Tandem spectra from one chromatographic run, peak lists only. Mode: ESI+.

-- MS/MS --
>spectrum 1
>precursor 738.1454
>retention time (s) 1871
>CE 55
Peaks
• 541.1975 → 100
• 505.8057 → 85
• 105.0584 → 84
• 56.0580 → 69

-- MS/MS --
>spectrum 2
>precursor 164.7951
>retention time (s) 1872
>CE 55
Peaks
• 139.2991 → 96
• 85.8353 → 98
• 66.0069 → 87
• 62.2287 → 100
• 61.3714 → 100
• 61.1590 → 79
• 59.4732 → 88
• 56.3387 → 73

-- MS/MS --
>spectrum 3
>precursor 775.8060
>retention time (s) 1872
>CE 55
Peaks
• 461.2249 → 98
• 333.3527 → 100
• 333.3112 → 80
• 172.8165 → 83
• 72.8793 → 89

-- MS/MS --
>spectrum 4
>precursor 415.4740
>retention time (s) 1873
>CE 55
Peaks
• 269.3390 → 92
• 151.1628 → 91
• 139.9451 → 87
• 135.8654 → 94
• 129.1333 → 100

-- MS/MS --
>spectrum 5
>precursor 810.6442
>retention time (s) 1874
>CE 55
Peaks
• 561.5096 → 90
• 374.8555 → 82
• 371.4507 → 100
• 288.2636 → 95
• 178.0204 → 86

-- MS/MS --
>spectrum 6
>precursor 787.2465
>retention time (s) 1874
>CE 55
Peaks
• 623.8812 → 88
• 593.8929 → 100
• 493.9151 → 89
• 390.8611 → 92
• 388.9048 → 89
• 179.9288 → 82
• 63.0926 → 85

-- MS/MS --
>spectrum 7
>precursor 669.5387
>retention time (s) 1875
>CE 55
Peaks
• 640.1224 → 100
• 626.9689 → 99
• 216.0975 → 95
• 174.9414 → 79
• 146.0501 → 96
• 88.0048 → 80
• 83.9314 → 85
• 72.0677 → 76

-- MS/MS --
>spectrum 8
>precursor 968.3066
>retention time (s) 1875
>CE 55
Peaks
• 701.4581 → 81
• 676.1617 → 100
• 532.4998 → 83
• 141.3663 → 77

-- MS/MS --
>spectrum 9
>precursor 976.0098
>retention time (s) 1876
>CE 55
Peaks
• 860.4126 → 100
• 344.3061 → 89
• 337.0088 → 90
• 334.8324 → 96

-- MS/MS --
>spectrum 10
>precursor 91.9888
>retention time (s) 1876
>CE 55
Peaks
• 88.3168 → 91
• 77.8889 → 87
• 75.3014 → 85
• 74.8154 → 100
• 63.5534 → 80
• 57.7293 → 96
• 50.7456 → 84

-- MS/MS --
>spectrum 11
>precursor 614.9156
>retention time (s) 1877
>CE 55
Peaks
• 325.6388 → 100
• 92.6540 → 97
• 83.4437 → 87
• 71.5616 → 79
• 66.8505 → 72
• 54.5767 → 81

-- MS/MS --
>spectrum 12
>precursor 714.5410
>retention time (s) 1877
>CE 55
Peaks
• 603.3818 → 69
• 441.1144 → 65
• 438.9466 → 100
• 334.6944 → 63
• 150.8163 → 66
• 97.8735 → 70
• 90.0176 → 56

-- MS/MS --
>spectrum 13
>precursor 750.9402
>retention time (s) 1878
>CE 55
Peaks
• 319.1928 → 100
• 315.9206 → 95
• 228.0219 → 81
• 118.0625 → 91
• 101.0179 → 82

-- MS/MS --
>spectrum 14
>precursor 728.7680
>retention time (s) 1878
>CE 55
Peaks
• 573.4641 → 96
• 500.1868 → 100
• 428.7275 → 77
• 138.8729 → 73

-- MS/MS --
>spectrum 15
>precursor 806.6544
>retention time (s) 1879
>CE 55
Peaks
• 340.3052 → 100
• 260.1938 → 99
• 179.0962 → 92
• 119.9683 → 91
• 57.9465 → 80

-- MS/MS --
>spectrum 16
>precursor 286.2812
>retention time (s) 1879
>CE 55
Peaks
• 225.0300 → 100
• 212.6496 → 85
• 112.5830 → 82
• 107.7969 → 89
• 98.4344 → 93
• 81.3068 → 82
• 79.1985 → 83
• 78.1580 → 80
• 66.8888 → 91

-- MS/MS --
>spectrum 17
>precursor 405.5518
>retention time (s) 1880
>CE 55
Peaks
• 403.5522 → 96
• 341.9492 → 91
• 224.6755 → 100
• 164.7269 → 95
• 158.6525 → 97
• 118.9613 → 91
• 97.6904 → 86
• 91.7083 → 74
• 90.7068 → 74
• 85.4720 → 93
• 78.5812 → 72
• 63.2712 → 82
• 55.4108 → 83

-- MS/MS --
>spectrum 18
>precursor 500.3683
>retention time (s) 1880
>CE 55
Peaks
• 406.0655 → 76
• 354.8322 → 100
• 136.0867 → 75
• 75.0158 → 68
• 60.9888 → 63
• 54.9143 → 68

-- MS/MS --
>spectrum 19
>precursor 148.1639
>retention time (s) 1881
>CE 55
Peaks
• 102.6010 → 100
• 90.9801 → 93
• 89.1003 → 85
• 87.3235 → 90
• 82.8963 → 97
• 59.1681 → 93
• 52.2225 → 76

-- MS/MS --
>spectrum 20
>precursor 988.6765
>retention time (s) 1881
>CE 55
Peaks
• 536.3618 → 98
• 490.4378 → 97
• 302.2076 → 90
• 244.8969 → 100
• 218.2520 → 95
• 184.8369 → 94
• 162.0394 → 82
• 85.0547 → 75

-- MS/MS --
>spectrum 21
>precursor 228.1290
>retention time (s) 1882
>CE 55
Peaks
• 182.1148 → 100
• 128.1673 → 98
• 79.1859 → 100
• 77.6469 → 77
• 75.6782 → 85
• 68.4037 → 95
• 60.7739 → 73
• 57.0267 → 72

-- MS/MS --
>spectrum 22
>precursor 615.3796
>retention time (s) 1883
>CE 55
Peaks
• 301.3414 → 87
• 258.0620 → 100
• 226.0300 → 84
• 96.0605 → 87
• 81.9554 → 75
• 51.0258 → 62

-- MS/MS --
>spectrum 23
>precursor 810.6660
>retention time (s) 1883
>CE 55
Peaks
• 740.2338 → 97
• 699.4786 → 100
• 623.9841 → 91
• 520.9203 → 93
• 384.3675 → 79
• 285.7995 → 89
• 182.0114 → 78
• 77.0160 → 89

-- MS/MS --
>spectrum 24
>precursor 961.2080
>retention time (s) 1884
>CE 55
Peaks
• 677.9258 → 91
• 584.6945 → 89
• 549.9820 → 83
• 532.8771 → 100
• 503.4508 → 91
• 327.2760 → 81
• 286.8014 → 82

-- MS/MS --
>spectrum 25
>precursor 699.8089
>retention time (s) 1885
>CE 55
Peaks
• 305.2233 → 85
• 260.8609 → 81
• 159.6306 → 85
• 127.6025 → 100
• 80.5288 → 72
• 72.9190 → 86
• 69.3778 → 69
• 58.4132 → 76

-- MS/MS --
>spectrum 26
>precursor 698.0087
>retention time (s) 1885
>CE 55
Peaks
• 541.4650 → 97
• 291.7471 → 100
• 74.0795 → 78
• 60.0046 → 86

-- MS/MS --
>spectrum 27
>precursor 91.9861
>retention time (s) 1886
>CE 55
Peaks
• 88.9219 → 75
• 86.7538 → 88
• 72.3645 → 100
• 68.6596 → 80
• 65.4428 → 71

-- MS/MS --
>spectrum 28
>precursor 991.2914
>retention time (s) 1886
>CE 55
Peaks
• 376.5744 → 94
• 193.0270 → 88
• 175.3101 → 94
• 149.0661 → 89
• 139.5734 → 85
• 133.4688 → 93
• 115.5597 → 100
• 105.0540 → 86
• 99.7649 → 95

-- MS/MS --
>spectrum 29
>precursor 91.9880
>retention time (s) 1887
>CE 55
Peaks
• 72.5206 → 91
• 55.3622 → 100

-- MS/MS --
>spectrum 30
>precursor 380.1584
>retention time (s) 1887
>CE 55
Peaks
• 250.3526 → 89
• 208.9063 → 100
• 142.3903 → 86
• 125.6129 → 82
• 116.4032 → 91
• 83.6984 → 75
• 53.3905 → 71
• 50.3735 → 68

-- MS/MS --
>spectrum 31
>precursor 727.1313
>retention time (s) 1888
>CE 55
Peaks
• 496.0468 → 95
• 189.0699 → 98
• 140.4349 → 87
• 85.8392 → 88
• 70.3683 → 89
• 69.9759 → 88
• 63.5323 → 100

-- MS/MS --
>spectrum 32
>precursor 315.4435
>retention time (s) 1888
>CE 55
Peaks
• 193.4954 → 89
• 178.3964 → 100
• 150.0999 → 79
• 117.1238 → 85
• 93.2149 → 76
• 90.7045 → 96
• 72.1698 → 75
• 65.2957 → 77
• 56.0590 → 72
• 52.1383 → 81

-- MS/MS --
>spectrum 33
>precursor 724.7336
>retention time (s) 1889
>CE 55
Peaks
• 527.3404 → 100
• 393.8811 → 98
• 314.5040 → 84
• 178.7527 → 91
• 175.3460 → 88
• 126.6162 → 83
• 119.7559 → 81
• 100.4469 → 87
• 62.8035 → 93
• 58.9204 → 87

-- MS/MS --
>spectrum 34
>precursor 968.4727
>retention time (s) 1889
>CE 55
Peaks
• 369.1265 → 100
• 227.7971 → 81
• 195.2124 → 75
• 169.0083 → 79

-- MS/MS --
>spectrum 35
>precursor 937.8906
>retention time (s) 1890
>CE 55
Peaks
• 767.1396 → 99
• 226.3424 → 90
• 210.6555 → 84
• 127.7314 → 100
• 98.8060 → 78
• 89.5257 → 90

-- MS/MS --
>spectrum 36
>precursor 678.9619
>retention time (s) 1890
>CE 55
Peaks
• 365.8474 → 100
• 351.0866 → 94
• 98.1343 → 87
• 84.4167 → 83
• 59.3162 → 75
• 53.7589 → 72

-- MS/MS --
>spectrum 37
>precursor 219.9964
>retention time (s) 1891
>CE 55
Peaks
• 177.1345 → 100
• 165.2040 → 93
• 58.9626 → 73
• 55.0432 → 87

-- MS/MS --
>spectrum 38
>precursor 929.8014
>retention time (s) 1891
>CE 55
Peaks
• 700.1077 → 100
• 302.2529 → 76
• 175.4920 → 79
• 154.8665 → 80
• 143.7964 → 87
• 101.3254 → 81

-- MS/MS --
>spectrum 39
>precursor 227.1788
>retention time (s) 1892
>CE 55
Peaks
• 189.9160 → 100
• 153.0288 → 92
• 117.2870 → 98
• 105.3836 → 85
• 99.8304 → 83
• 80.8128 → 74
• 60.0550 → 68

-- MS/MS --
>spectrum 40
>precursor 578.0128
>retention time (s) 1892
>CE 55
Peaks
• 181.8045 → 100
• 166.5719 → 88
• 95.8143 → 94

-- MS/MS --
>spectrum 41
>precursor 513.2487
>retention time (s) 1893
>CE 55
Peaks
• 124.2198 → 90
• 122.0490 → 92
• 119.4464 → 100

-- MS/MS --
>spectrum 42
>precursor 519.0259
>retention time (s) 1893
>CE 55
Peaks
• 282.4083 → 89
• 203.6570 → 79
• 127.5278 → 69
• 104.9711 → 100
• 89.4634 → 91
• 89.0546 → 78
• 60.0996 → 72
• 56.7262 → 73

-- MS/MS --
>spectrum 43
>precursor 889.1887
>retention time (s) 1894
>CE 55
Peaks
• 279.8650 → 90
• 170.8298 → 88
• 165.1035 → 79
• 142.0053 → 100
• 73.0235 → 74

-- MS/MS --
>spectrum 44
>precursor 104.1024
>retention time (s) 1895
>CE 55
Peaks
• 94.0968 → 100
• 59.9030 → 87
• 52.5734 → 93

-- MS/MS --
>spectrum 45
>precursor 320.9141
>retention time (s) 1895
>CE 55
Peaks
• 170.7653 → 100
• 143.3143 → 91
• 121.7316 → 87
• 79.6286 → 95
• 62.0330 → 73
• 54.8850 → 75

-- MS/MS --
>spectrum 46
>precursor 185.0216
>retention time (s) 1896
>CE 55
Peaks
• 173.4928 → 73
• 116.0992 → 100
• 78.3241 → 81
• 66.5370 → 58
• 58.2284 → 59
• 53.6929 → 67

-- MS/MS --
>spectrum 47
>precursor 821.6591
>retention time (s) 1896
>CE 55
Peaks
• 213.0071 → 72
• 148.3363 → 67
• 132.2943 → 100
• 97.6919 → 63
• 89.0850 → 66
• 79.9464 → 67

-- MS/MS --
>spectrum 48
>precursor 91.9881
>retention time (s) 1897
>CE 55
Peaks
• 85.3166 → 100
• 75.6253 → 91
• 71.5626 → 89
• 68.9767 → 79
• 61.6538 → 82
• 61.2067 → 93
• 57.6105 → 90
• 53.1218 → 95
• 52.7717 → 94
• 52.2723 → 78
• 52.2379 → 81

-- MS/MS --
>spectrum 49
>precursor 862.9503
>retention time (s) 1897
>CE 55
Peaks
• 640.0663 → 100
• 352.5830 → 84
• 136.9765 → 89
• 134.3579 → 90
• 124.5425 → 90
• 120.2931 → 76
• 114.4019 → 86
• 111.8189 → 79
• 100.7330 → 84
• 87.3601 → 85
• 78.6474 → 89
• 67.9048 → 75

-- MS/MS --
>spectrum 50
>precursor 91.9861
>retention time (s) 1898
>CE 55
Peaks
• 78.9366 → 88
• 70.3622 → 100
• 56.5159 → 71
• 53.6720 → 82

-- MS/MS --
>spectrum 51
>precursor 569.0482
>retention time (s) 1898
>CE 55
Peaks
• 325.5521 → 77
• 303.8541 → 88
• 194.5782 → 81
• 139.9839 → 77
• 114.3661 → 68
• 106.7196 → 100
• 102.4373 → 74
• 88.8894 → 71

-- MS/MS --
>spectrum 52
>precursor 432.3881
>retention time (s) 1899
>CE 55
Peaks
• 358.1889 → 100
• 218.9572 → 100
• 107.0743 → 100
• 85.0324 → 91

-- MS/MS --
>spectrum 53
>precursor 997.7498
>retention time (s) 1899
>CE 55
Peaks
• 933.5058 → 88
• 628.2966 → 87
• 438.3138 → 89
• 429.4180 → 78
• 305.1244 → 100
• 287.2045 → 85
• 126.1028 → 76
• 115.9459 → 84

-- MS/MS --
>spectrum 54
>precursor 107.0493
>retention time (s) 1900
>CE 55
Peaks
• 95.2432 → 86
• 71.2883 → 82
• 70.6671 → 83
• 67.4461 → 79
• 65.7477 → 100
• 53.1735 → 81

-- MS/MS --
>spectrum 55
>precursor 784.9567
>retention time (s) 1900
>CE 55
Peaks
• 779.2439 → 79
• 761.9646 → 96
• 468.9531 → 100
• 413.7801 → 93
• 347.8659 → 83

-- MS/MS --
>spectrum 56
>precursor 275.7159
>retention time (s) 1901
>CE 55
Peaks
• 262.2425 → 100
• 150.2278 → 97
• 112.8668 → 86
• 108.7178 → 88
• 82.8901 → 83
• 81.6249 → 82
• 80.1445 → 86
• 64.2115 → 86
• 61.5766 → 83
• 57.5805 → 85
• 52.4096 → 83

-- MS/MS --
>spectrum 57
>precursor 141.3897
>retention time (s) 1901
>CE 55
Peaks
• 138.5471 → 79
• 115.3857 → 100
• 101.1524 → 91
• 89.8501 → 90
• 62.9982 → 70
• 62.5538 → 69

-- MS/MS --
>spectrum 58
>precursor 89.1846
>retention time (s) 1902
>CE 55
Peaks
• 83.4359 → 100
• 79.3894 → 89
• 71.9875 → 86
• 71.2642 → 92

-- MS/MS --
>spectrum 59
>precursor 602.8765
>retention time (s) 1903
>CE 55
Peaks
• 370.7990 → 70
• 350.2796 → 72
• 344.8309 → 89
• 282.3742 → 85
• 228.5937 → 74
• 176.3852 → 88
• 119.2471 → 100
• 87.2464 → 78
• 70.8686 → 58

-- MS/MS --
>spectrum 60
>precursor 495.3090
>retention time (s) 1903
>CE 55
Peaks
• 243.3665 → 100
• 202.8709 → 90
• 200.1337 → 94
• 84.5784 → 90
• 72.6843 → 96
• 54.6800 → 84
• 53.4894 → 79

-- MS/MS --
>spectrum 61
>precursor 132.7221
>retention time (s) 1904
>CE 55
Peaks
• 109.4393 → 100
• 99.8773 → 100
• 54.6559 → 89
• 52.3354 → 91

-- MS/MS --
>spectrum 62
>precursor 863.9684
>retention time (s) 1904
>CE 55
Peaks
• 775.8276 → 100
• 584.1809 → 91
• 340.3460 → 81
• 289.2586 → 98
• 229.0081 → 83
• 120.9480 → 92
• 109.8775 → 75
• 75.0926 → 78

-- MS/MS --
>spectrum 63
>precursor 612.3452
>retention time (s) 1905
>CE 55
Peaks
• 527.5197 → 98
• 486.7764 → 95
• 406.1248 → 100
• 377.3180 → 88
• 333.6634 → 94
• 221.0437 → 83
• 131.0793 → 88
• 69.9357 → 98

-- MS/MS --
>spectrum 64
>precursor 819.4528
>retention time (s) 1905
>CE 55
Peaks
• 593.4594 → 100
• 468.9874 → 90
• 441.4828 → 83
• 365.2823 → 76
• 172.8116 → 76
• 148.9160 → 73
• 148.8580 → 89
• 138.0303 → 93

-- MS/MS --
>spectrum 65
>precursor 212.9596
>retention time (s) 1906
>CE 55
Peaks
• 209.2896 → 98
• 85.7281 → 88
• 82.3227 → 100

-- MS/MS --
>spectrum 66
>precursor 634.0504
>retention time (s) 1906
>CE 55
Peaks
• 392.7640 → 98
• 385.2544 → 100
• 347.1095 → 82
• 179.4169 → 88
• 172.6618 → 85
• 153.5600 → 82
• 129.6522 → 82
• 126.5642 → 93
• 122.6694 → 87
• 84.6629 → 86
• 82.5120 → 71
• 74.3986 → 75
• 65.1728 → 90

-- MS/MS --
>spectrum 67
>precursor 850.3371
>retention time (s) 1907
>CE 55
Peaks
• 557.1346 → 95
• 407.7397 → 82
• 386.0997 → 100
• 269.8942 → 97
• 123.1463 → 78

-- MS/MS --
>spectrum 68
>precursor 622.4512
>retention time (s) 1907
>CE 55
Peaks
• 453.8194 → 100
• 286.8788 → 95
• 125.3127 → 93
• 63.8194 → 75
• 55.1193 → 75
• 53.9919 → 87

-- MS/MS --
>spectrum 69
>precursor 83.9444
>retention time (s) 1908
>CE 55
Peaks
• 80.6103 → 100
• 79.3371 → 91

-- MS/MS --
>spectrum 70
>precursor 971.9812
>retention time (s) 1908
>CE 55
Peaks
• 784.1522 → 91
• 453.5123 → 100
• 144.1006 → 84
• 115.2328 → 74
• 107.3228 → 68
• 101.4823 → 79
• 76.5323 → 75
• 68.5458 → 75

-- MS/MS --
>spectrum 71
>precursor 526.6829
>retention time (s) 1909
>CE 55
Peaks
• 203.8804 → 93
• 145.9144 → 90
• 112.5525 → 86
• 104.5836 → 97
• 97.8825 → 95
• 95.1733 → 100
• 86.5981 → 88
• 60.6368 → 84
• 55.4594 → 84
• 52.2253 → 88

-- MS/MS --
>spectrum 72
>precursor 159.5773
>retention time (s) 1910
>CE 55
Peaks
• 129.2933 → 93
• 96.3937 → 89
• 69.5305 → 82
• 56.0285 → 100
• 50.1019 → 75

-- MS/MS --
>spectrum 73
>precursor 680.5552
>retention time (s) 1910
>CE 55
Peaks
• 415.7846 → 90
• 343.6213 → 81
• 232.8448 → 100
• 162.1138 → 90
• 99.3518 → 92
• 97.1511 → 80
• 73.6025 → 84

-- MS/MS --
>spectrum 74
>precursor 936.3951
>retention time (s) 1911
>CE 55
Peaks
• 384.7296 → 100
• 321.3099 → 87
• 134.8376 → 99
• 126.0222 → 98

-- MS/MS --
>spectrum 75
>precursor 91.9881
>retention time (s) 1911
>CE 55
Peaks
• 76.4319 → 100
• 63.4547 → 79
• 56.5229 → 85

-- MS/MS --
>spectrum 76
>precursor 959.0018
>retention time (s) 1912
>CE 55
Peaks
• 761.9114 → 100
• 322.2545 → 94
• 281.9319 → 90
• 270.7184 → 94
• 202.8518 → 84
• 157.0065 → 80

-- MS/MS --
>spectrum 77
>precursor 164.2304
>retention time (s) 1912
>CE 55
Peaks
• 141.8457 → 100
• 141.6919 → 86
• 90.8240 → 83
• 56.6173 → 68

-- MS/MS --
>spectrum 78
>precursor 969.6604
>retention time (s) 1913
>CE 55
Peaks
• 486.7277 → 90
• 472.4521 → 100
• 108.9689 → 88
• 73.9104 → 69

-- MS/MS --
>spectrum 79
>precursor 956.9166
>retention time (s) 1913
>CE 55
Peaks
• 851.8801 → 91
• 555.2421 → 86
• 459.2083 → 90
• 350.7409 → 100
• 79.9039 → 85

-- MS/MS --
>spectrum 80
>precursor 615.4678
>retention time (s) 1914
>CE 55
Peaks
• 423.8033 → 98
• 209.6925 → 82
• 112.8999 → 100
• 90.6094 → 86
• 83.8024 → 87
• 72.6537 → 86
• 71.7501 → 80
• 70.2762 → 81
• 68.1353 → 74
• 66.1730 → 81
• 65.5851 → 79
• 57.4153 → 92

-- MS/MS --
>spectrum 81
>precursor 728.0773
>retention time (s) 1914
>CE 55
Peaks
• 703.3461 → 96
• 494.2081 → 100
• 374.1614 → 82
• 91.8592 → 79
• 57.8965 → 69

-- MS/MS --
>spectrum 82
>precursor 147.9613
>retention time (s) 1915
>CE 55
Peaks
• 108.2397 → 100
• 74.9628 → 90
• 72.3609 → 92
• 62.2608 → 87

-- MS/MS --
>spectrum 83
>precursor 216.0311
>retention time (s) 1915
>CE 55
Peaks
• 205.6763 → 81
• 183.6204 → 91
• 145.6609 → 74
• 129.7215 → 100
• 102.4896 → 78
• 100.1369 → 83
• 86.2813 → 73
• 71.4898 → 75
• 54.6994 → 75

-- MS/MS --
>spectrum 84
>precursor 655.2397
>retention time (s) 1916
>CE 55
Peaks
• 536.3168 → 100
• 270.2934 → 80
• 259.3006 → 90
• 205.7759 → 82
• 88.0574 → 75

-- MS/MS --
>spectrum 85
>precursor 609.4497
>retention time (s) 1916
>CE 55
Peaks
• 522.3798 → 100
• 419.0310 → 100
• 285.2381 → 95
• 268.9692 → 89
• 76.9397 → 83
• 61.9010 → 80

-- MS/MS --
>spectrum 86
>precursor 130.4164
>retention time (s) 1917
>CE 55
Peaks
• 66.9881 → 88
• 59.8942 → 100

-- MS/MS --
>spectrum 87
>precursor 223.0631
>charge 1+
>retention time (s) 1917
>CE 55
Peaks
• 146.1841 → 95
• 83.9373 → 96
• 83.0176 → 92
• 71.8909 → 81
• 53.0639 → 100

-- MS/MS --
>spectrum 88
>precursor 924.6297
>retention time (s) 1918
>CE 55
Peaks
• 411.2688 → 92
• 340.8685 → 100
• 143.2791 → 82
• 76.9457 → 85
• 70.6493 → 90
• 67.4644 → 81

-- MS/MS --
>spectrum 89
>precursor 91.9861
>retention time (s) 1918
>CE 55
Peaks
• 91.9880 → 100
• 82.6993 → 84
• 73.8164 → 74
• 64.2668 → 86
• 62.2276 → 81

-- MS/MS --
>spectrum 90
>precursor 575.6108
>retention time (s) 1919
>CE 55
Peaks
• 504.6028 → 100
• 367.7418 → 100
• 240.1335 → 91
• 83.0198 → 82
• 54.0761 → 84

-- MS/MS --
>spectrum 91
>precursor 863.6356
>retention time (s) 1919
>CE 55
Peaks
• 545.0114 → 96
• 350.0650 → 99
• 143.8338 → 86
• 126.8366 → 100

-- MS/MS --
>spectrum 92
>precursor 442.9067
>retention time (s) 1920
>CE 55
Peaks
• 121.1749 → 97
• 97.6994 → 89
• 88.8106 → 90
• 78.0289 → 91
• 63.2597 → 100
• 62.4919 → 84
• 54.6083 → 73
• 52.2873 → 77
• 51.8891 → 83

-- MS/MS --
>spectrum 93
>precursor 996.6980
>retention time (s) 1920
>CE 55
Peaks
• 512.9501 → 85
• 478.9788 → 100
• 399.8272 → 93
• 315.1980 → 100
• 246.1122 → 92
• 193.0950 → 92
• 83.9296 → 87
• 74.8830 → 78

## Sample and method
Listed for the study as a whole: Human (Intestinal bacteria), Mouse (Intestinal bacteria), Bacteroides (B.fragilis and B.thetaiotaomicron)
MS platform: Thermo Q-Exactive HF
Time: 24 h
Method: Fmoc-derivatization-LC-HRMS
Material: culture medium supernatant
Treatment: 13C-labelled inulin tracer
Dataset: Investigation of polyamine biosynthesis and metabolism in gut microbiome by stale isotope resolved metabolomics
